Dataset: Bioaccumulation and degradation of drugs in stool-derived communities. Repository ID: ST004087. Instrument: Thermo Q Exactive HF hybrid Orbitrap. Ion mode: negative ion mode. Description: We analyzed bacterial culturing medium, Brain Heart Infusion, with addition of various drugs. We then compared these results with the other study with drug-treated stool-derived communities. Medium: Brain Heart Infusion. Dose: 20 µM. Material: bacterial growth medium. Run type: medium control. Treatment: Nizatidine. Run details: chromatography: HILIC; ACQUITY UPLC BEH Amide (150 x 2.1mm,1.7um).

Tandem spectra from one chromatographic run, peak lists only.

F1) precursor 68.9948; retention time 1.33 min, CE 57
51.8153;5
51.8191;4
52.8710;4
55.0103;5
56.0948;5
56.6718;5
57.6926;4
59.9037;4
64.3073;4
68.9948;100

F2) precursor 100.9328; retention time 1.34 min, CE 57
51.8281;33
57.6625;36
100.9330;100

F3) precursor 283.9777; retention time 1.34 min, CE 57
60.2271;5
63.7277;7
78.9180;100
80.7066;5
80.9159;10
83.2638;8
118.4610;7
204.7905;18

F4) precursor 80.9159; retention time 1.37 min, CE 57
80.9160;100

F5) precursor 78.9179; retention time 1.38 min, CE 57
78.9180;100

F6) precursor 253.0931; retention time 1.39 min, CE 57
80.9159;98
154.9802;49
172.9913;100
181.0010;33

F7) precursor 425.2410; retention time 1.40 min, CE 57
50.8748;20
57.6525;16
96.7016;18
100.4686;17
106.2763;16
114.5740;24
119.6626;17
130.5095;20
425.2386;100

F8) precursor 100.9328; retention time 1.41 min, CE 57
99.9249;100
100.9252;4
100.9327;12
101.1366;4

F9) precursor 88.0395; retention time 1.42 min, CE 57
62.7251;15
88.0397;100

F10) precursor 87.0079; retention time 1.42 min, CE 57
87.0080;100

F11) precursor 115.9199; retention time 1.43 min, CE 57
73.4564;5
99.9249;73
107.4060;6
115.9200;100

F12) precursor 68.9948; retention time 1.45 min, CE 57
55.1899;5
64.3399;6
68.9948;100

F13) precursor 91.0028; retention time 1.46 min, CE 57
50.6215;90
68.7705;100

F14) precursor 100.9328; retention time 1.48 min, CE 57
52.0968;52
87.4694;58
100.9325;100

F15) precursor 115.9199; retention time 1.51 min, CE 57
62.9868;6
89.9013;6
99.9251;64
115.9199;100

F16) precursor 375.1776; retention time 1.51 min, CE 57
87.8625;66
133.0498;87
191.0155;65
241.1208;100

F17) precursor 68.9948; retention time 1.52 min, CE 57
52.6613;3
62.9647;3
68.9949;100

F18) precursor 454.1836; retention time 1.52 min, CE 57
55.4595;89
88.8720;83
124.6879;89
125.6819;79
141.3233;85
163.7774;100
165.9687;89
241.6790;93

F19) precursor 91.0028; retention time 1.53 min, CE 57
51.3278;79
52.4843;100
54.4897;80
55.5553;76
55.8766;82
62.7304;75
80.5906;82

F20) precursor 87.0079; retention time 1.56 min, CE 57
61.8088;13
87.0078;100

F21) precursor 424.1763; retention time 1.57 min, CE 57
51.9421;36
85.0310;31
241.1196;100
303.2815;33

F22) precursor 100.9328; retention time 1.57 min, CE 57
54.8064;80
56.3422;100
58.9433;94

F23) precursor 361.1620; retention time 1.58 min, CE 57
56.6273;71
69.8282;67
241.1194;100

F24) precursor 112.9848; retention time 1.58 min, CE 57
68.9948;100
112.9851;3

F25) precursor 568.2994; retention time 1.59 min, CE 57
50.6789;61
130.2941;76
206.7532;81
326.1697;100
354.3091;75

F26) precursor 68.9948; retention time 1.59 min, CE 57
51.7869;4
56.0113;3
58.8055;4
59.4959;3
60.8846;3
61.5416;3
63.5804;3
63.9309;4
64.6759;3
68.9948;100

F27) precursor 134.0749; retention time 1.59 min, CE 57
65.0136;7
68.0243;4
92.0245;26
107.0355;100

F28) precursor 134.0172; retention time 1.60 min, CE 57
65.0137;8
92.0245;29
107.0355;100
134.0182;7

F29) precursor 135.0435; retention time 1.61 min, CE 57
65.0135;7
66.0168;9
79.9598;3
92.0247;16
93.0213;10
93.0279;31
107.0355;35
108.0321;26
108.0389;100

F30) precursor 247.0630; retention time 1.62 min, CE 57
61.0092;8
83.0129;61
145.0307;17
247.0633;100

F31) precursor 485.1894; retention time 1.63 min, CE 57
166.9885;13
192.0115;12
241.1189;100
267.7785;14

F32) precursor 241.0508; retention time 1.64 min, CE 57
70.0289;7
82.0290;38
84.0447;4
112.0396;9
127.0505;6
130.0868;12
141.1027;26
169.1339;3
197.1293;100

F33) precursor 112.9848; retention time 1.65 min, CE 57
68.9948;100
112.9849;3

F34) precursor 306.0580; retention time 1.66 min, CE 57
61.9874;100
163.2632;3

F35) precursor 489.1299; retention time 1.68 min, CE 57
50.6886;35
61.4054;37
62.5111;33
63.0733;36
76.8232;38
118.6703;41
159.0128;39
245.0595;100

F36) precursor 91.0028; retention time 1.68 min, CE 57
56.2221;80
71.8955;100
75.1798;88
75.5754;84

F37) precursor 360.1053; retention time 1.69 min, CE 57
95.5979;6
104.9442;8
116.0344;100
118.4759;6
134.8055;7
244.3688;6

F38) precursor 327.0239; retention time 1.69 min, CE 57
50.9190;7
57.5432;8
62.4546;8
67.1678;8
82.9532;100
94.5111;8
172.2435;8
174.7564;9
186.7550;9

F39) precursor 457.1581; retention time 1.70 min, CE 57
61.6258;10
169.0980;23
212.8279;11
213.0878;100

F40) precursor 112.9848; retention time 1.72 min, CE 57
68.9948;100
112.9850;3

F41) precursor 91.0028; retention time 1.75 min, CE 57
65.7278;93
83.8593;100

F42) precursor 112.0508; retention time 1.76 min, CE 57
50.0572;3
55.4751;3
62.1780;3
88.4436;3
112.0509;100

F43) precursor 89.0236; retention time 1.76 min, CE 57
55.1491;13
57.0194;12
59.1911;14
89.0236;100

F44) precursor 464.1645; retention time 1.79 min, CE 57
71.0130;34
111.9170;31
133.0495;100
259.9413;29

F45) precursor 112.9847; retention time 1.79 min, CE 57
68.9948;100
112.9847;4

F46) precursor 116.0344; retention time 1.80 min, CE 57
99.9247;61
116.0342;100

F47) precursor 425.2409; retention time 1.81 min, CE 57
131.9850;37
190.9192;48
204.7585;46
425.2406;100

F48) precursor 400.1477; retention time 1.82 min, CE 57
130.9980;92
189.4060;87
191.5503;100
193.6244;79
286.7121;85
302.5540;94

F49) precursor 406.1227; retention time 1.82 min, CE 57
124.1426;100
128.0193;89
170.8073;88
373.8285;84

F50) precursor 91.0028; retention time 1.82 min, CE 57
56.1990;100

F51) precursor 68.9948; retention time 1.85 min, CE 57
59.1528;7
68.9948;100

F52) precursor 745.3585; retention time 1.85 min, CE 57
56.8402;69
59.2639;77
60.8439;66
61.6234;74
105.3317;82
302.5559;100
360.3875;77
389.5156;83
407.1038;79
442.2787;73

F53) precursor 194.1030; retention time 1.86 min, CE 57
54.7192;76
60.2897;67
68.5997;79
80.9644;100
117.7604;89
188.3661;92
191.5974;77

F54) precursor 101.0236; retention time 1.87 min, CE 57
99.9247;100

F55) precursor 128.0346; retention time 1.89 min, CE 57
78.7165;10
128.0347;100

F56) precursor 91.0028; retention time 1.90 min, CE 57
76.0410;100

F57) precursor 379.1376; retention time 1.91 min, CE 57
72.0016;18
151.0259;100
227.1031;63
340.9772;19

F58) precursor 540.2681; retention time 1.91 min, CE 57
51.9114;35
53.5303;34
59.3552;39
126.6333;36
312.1565;100

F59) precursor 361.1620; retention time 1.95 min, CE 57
57.0087;43
127.0878;53
133.0502;100
160.0194;44
183.1138;63
227.1032;79

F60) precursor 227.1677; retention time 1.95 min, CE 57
70.0289;4
82.0289;23
112.0397;7
116.0706;7
127.0869;19
183.1134;100

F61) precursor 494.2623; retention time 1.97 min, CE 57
70.0032;13
127.0508;16
240.1100;19
494.2604;100

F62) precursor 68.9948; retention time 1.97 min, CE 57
52.1590;5
68.9949;100

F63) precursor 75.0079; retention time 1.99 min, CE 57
72.9922;8
75.0079;100

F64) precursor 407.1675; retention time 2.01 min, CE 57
65.5215;88
78.5996;79
106.2606;100
110.8129;78

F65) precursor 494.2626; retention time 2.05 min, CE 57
60.9194;25
119.8602;27
230.0925;28
458.2411;30
494.2622;100

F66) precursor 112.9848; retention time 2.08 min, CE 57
68.9949;100
112.9851;4

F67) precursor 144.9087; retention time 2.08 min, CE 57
66.8187;6
80.9643;100
90.3722;6
124.0519;6

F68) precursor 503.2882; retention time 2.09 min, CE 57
125.8860;14
421.9171;15
432.5014;19
503.2866;100

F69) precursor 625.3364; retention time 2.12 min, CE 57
66.4298;19
94.8372;28
124.5602;25
140.0318;22
140.6024;25
193.7027;23
231.6933;23
321.7884;24
625.3334;100

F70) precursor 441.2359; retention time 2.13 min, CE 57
68.8933;32
224.9213;38
374.4396;33
397.2100;100
441.2377;76

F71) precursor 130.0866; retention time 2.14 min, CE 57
88.0391;11
130.0867;100

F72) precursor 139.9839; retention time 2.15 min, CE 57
76.0217;7
91.0020;5
95.9336;100
139.9838;53

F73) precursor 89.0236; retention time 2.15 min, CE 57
77.5445;18
89.0235;100

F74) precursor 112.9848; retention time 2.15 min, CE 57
68.9949;100
112.9849;4

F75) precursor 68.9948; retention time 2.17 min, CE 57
58.9493;7
68.9948;100

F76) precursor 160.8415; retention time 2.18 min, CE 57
160.7996;2
160.8416;100
160.8734;2

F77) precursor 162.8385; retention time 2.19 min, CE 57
162.7990;2
162.8385;100
162.8631;1
162.8703;1
162.8848;1

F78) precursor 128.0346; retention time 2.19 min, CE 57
50.9784;6
75.9115;8
128.0346;100

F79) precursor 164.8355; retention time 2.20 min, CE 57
164.8007;2
164.8357;100
164.8800;1

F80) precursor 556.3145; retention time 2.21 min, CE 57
50.1691;10
110.5724;10
178.6507;9
338.4624;9
556.3139;100

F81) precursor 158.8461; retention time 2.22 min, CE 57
59.1510;1
64.4660;1
74.7482;1
104.2868;1
123.8739;1
137.4212;1
158.8461;100

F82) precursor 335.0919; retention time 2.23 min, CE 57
93.0446;13
113.0350;21
299.1093;59
299.1474;100

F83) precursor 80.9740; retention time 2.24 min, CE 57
57.3215;100
76.4701;92

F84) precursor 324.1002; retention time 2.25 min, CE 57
58.6496;34
82.1768;33
212.1572;39
247.4647;40
268.3958;39
288.1219;100
294.5281;40
299.9376;52

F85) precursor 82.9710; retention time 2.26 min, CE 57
61.3732;87
77.2028;100

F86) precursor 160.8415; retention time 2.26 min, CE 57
79.0129;1
160.8415;100

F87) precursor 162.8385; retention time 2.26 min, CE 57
52.0210;1
162.8386;100

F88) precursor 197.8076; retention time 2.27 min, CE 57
160.8416;38
162.8386;100
197.8077;84

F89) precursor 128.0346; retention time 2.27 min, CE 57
94.7383;3
103.9139;3
128.0346;100

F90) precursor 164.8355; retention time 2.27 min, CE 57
75.9070;1
148.0484;1
164.8357;100

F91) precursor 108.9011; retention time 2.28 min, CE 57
100.6162;17
108.9007;100

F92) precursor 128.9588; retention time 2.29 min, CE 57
51.6296;91
59.4585;81
65.3327;81
72.9622;100
77.8216;84
78.6232;81

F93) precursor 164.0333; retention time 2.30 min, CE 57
72.0082;33
91.0545;4
147.0445;100

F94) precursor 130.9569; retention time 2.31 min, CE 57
50.4499;100
64.1938;88
68.3883;88

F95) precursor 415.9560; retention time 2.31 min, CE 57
122.8357;39
137.4356;42
164.0710;100
167.6180;39
217.8553;41

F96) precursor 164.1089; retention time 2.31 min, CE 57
72.0082;38
91.0545;3
147.0445;100

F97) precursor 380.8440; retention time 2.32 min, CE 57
51.6830;10
97.5388;11
128.9588;100
214.8970;9
255.7888;12
375.4832;13

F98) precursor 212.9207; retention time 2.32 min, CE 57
55.4599;10
78.2347;11
114.7331;11
117.9087;11
119.5134;11
128.9590;100
148.9968;11
179.4706;13

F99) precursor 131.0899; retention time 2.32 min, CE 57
72.2869;3
86.9533;3
88.5282;4
102.0402;3
131.0901;100

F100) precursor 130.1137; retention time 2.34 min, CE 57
84.0808;95
119.8527;85
130.1136;100
